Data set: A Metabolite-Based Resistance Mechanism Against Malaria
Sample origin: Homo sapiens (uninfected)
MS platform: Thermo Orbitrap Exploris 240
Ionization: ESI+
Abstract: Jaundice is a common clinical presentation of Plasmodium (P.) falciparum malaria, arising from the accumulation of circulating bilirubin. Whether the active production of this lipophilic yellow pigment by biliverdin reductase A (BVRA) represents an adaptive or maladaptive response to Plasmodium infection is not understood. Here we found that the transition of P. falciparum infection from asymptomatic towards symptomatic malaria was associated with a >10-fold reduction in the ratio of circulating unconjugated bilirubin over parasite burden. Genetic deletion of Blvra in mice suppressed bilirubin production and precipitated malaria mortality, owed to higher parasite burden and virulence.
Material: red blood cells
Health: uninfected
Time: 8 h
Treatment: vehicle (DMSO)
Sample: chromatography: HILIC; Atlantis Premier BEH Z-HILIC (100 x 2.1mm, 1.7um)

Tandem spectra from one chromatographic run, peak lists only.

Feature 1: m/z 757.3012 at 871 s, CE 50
654.3587 100

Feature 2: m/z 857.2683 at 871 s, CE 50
420.1963 78
436.6607 70
456.4586 76
459.7612 80
526.8431 100
529.4284 77
536.1581 78
553.5895 67
630.3268 98
658.0190 82
671.3597 86
769.6274 83
843.4234 78

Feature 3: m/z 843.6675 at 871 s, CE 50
435.1422 71
654.3622 60
767.4374 100

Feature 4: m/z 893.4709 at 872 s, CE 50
417.2229 100

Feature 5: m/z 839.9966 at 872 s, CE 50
110.0714 100
135.8862 23
424.3261 25
690.8818 26

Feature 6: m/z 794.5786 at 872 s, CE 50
99.3366 100
146.6738 96
169.1334 84
220.2857 89

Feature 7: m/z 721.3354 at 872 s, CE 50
573.3171 100
601.9624 90
671.5932 86

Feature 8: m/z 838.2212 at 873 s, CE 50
110.0715 100
121.8652 54
202.8652 56
205.7895 61
306.8994 63
456.0113 60
665.2062 62

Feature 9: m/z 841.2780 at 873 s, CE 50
441.1957 19
466.2790 26
467.1906 30
484.2845 23
524.2474 33
538.2234 29
553.3091 33
554.3008 24
593.3442 18
607.3477 26
654.3554 100
655.3678 31
656.3727 24
693.3803 22
726.3894 19
749.4393 42
750.4229 26
767.4412 78
768.4459 29
772.4254 38
772.9280 31
775.4210 24
813.4107 19
820.4783 32

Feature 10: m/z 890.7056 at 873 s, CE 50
417.2114 22
441.1933 20
445.2071 20
467.1886 46
476.2647 31
479.2699 25
482.2441 20
484.2881 28
497.2104 26
524.2436 27
546.2612 24
553.3090 46
554.2992 21
621.3423 25
637.3298 30
654.3552 93
655.3597 25
720.3845 26
729.4044 21
749.4359 32
767.4395 100
768.4480 34
772.4211 36
791.4023 23
820.4754 32
840.4483 23
864.4516 23
866.5163 52

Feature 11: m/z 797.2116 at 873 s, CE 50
467.1836 37
524.2493 32
550.3155 37
553.3141 76
554.3071 41
601.3132 36
621.3510 36
654.3623 100
664.3488 33
693.3786 43
693.8923 39
749.4414 44
767.4446 70
772.4299 61

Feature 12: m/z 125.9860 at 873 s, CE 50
81.0210 28
84.9598 35
108.0446 100
